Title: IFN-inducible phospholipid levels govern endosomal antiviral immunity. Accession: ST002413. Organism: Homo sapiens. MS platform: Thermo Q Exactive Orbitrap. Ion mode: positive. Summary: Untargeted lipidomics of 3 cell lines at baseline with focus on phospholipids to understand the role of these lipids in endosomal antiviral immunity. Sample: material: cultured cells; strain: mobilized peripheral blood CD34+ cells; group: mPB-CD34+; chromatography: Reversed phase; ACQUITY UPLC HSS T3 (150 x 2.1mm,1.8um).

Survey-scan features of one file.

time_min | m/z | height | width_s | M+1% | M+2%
10.90 | 589.4457 | 9.9e3 | 5 | - | -
10.91 | 256.2635 | 4.9e4 | 469 | - | -
10.91 | 127.1270 | 3.3e4 | 59 | - | -
10.91 | 737.6143 | 2.3e4 | 59 | - | -
10.91 | 255.0178 | 2.1e4 | 88 | - | -
10.91 | 878.6988 | 2.1e4 | 11 | - | -
10.91 | 639.6116 | 1.8e4 | 23 | - | -
10.91 | 264.1572 | 1.8e4 | 70 | - | -
10.91 | 286.9309 | 1.4e4 | 20 | - | -
10.93 | 169.1776 | 2.6e4 | 40 | - | -
10.93 | 183.1941 | 1.6e4 | 23 | - | -
10.94 | 201.9534 | 1.6e4 | 65 | - | -
10.94 | 247.0278 | 1.1e4 | 18 | - | -
10.96 | 697.6088 | 1.2e5 | 5 | 45 | -
10.96 | 638.6086 | 4.3e4 | 16 | - | -
10.96 | 439.3780 | 3.5e4 | 4 | - | -
10.96 | 698.6640 | 2.6e4 | 4 | - | -
10.96 | 726.6607 | 2.6e4 | 5 | - | -
10.96 | 740.6763 | 2.4e4 | 7 | - | -
10.96 | 433.3314 | 1.8e4 | 134 | - | -
10.96 | 244.9542 | 1.6e4 | 12 | - | -
10.96 | 198.1985 | 1.2e4 | 21 | - | -
10.96 | 879.7027 | 1.2e4 | 7 | - | -
10.96 | 168.1496 | 1.2e4 | 17 | - | -
10.97 | 661.5378 | 8.5e4 | 5 | 48 | -
10.97 | 664.6240 | 4.4e4 | 17 | 53 | -
10.97 | 624.6290 | 2.8e4 | 5 | - | -
10.97 | 558.5094 | 2.3e4 | 9 | - | -
10.97 | 313.1433 | 1.6e4 | 91 | - | -
10.97 | 916.6028 | 1.4e4 | 31 | - | -
10.97 | 871.6974 | 1.4e4 | 9 | - | -
10.97 | 383.3161 | 1.3e4 | 6 | - | -
10.97 | 150.1279 | 1.2e4 | 13 | - | -
10.97 | 169.1339 | 1.0e4 | 8 | - | -
10.97 | 444.3797 | 1.0e4 | 17 | - | -
10.97 | 680.4819 | 1.0e4 | 4 | - | -
10.99 | 668.6550 | 3.7e4 | 5 | 50 | -
10.99 | 221.9795 | 2.7e4 | 77 | - | -
11.00 | 682.5982 | 1.1e5 | 5 | 45 | -
11.00 | 786.6396 | 3.5e4 | 8 | - | -
11.00 | 636.6293 | 3.3e4 | 4 | - | -
11.00 | 169.1630 | 3.2e4 | 21 | - | -
11.00 | 235.2332 | 2.7e4 | 14 | - | -
11.00 | 183.1770 | 2.0e4 | 37 | - | -
11.00 | 194.9606 | 1.9e4 | 72 | - | -
11.00 | 896.7090 | 1.6e4 | 13 | - | -
11.02 | 720.6863 | 2.7e4 | 4 | - | -
11.02 | 870.6949 | 2.1e4 | 14 | - | -
11.02 | 812.6536 | 1.6e4 | 7 | - | -
11.02 | 137.0797 | 1.0e4 | 5 | - | -
11.02 | 829.7174 | 2.7e4 | 11 | - | -
11.02 | 916.7080 | 1.5e4 | 5 | - | -
11.02 | 251.2007 | 1.5e4 | 112 | - | -
11.02 | 702.5886 | 1.4e4 | 8 | - | -
11.02 | 253.2162 | 1.1e4 | 23 | - | -
11.02 | 424.3634 | 1.1e4 | 12 | - | -
11.02 | 917.6053 | 1.0e4 | 7 | - | -
11.05 | 155.1750 | 1.9e4 | 42 | - | -
11.05 | 141.1565 | 1.6e4 | 63 | - | -
11.05 | 800.6597 | 1.6e4 | 5 | - | -
11.05 | 858.6367 | 1.5e4 | 35 | - | -
11.05 | 836.6504 | 1.5e4 | 5 | - | -
11.05 | 897.7101 | 1.2e4 | 12 | - | -
11.05 | 282.2794 | 9.9e3 | 9 | - | -
11.05 | 607.5659 | 1.1e5 | 5 | 41 | -
11.05 | 712.6810 | 4.4e4 | 5 | 56 | -
11.05 | 341.3051 | 4.4e4 | 6 | - | -
11.05 | 127.1251 | 3.6e4 | 10 | - | -
11.05 | 155.2085 | 2.0e4 | 17 | - | -
11.05 | 170.0942 | 1.6e4 | 7 | - | -
11.05 | 250.2510 | 1.6e4 | 38 | - | -
11.05 | 249.2404 | 1.4e4 | 60 | - | -
11.05 | 301.1412 | 1.1e4 | 16 | - | -
11.08 | 676.6604 | 1.1e5 | 4 | 53 | -
11.08 | 736.6117 | 3.6e4 | 49 | - | -
11.08 | 668.6192 | 2.0e4 | 5 | - | -
11.08 | 343.2954 | 1.6e4 | 58 | - | -
11.08 | 767.5342 | 1.5e4 | 180 | - | -
11.08 | 708.6977 | 1.1e5 | 4 | 40 | -
11.08 | 672.6266 | 1.1e5 | 5 | 53 | -
11.08 | 846.2925 | 1.0e5 | 3 | 79 | -
11.08 | 658.6500 | 3.4e4 | 3 | - | -
11.08 | 670.5987 | 3.3e4 | 7 | 54 | -
11.08 | 826.7134 | 2.8e4 | 8 | 49 | -
11.08 | 857.6381 | 2.7e4 | 75 | - | -
11.08 | 830.6632 | 2.6e4 | 6 | - | -
11.08 | 1031.6919 | 2.5e4 | 53 | - | -
11.08 | 682.6710 | 2.5e4 | 7 | - | -
11.08 | 830.7201 | 1.2e4 | 9 | - | -
11.08 | 227.2009 | 1.2e4 | 23 | - | -
11.08 | 172.1697 | 8.7e3 | 8 | - | -
11.11 | 234.9174 | 1.0e4 | 10 | - | -
11.11 | 220.0337 | 1.0e4 | 7 | - | -
11.13 | 155.1477 | 7.6e4 | 59 | - | -
11.13 | 141.1330 | 6.1e4 | 47 | - | -
11.13 | 773.6433 | 2.4e4 | 4 | - | -
11.13 | 249.2484 | 2.1e4 | 24 | - | -
11.13 | 197.1939 | 1.4e4 | 44 | - | -
11.13 | 398.9233 | 1.2e4 | 19 | - | -
11.13 | 395.3118 | 1.2e4 | 26 | - | -
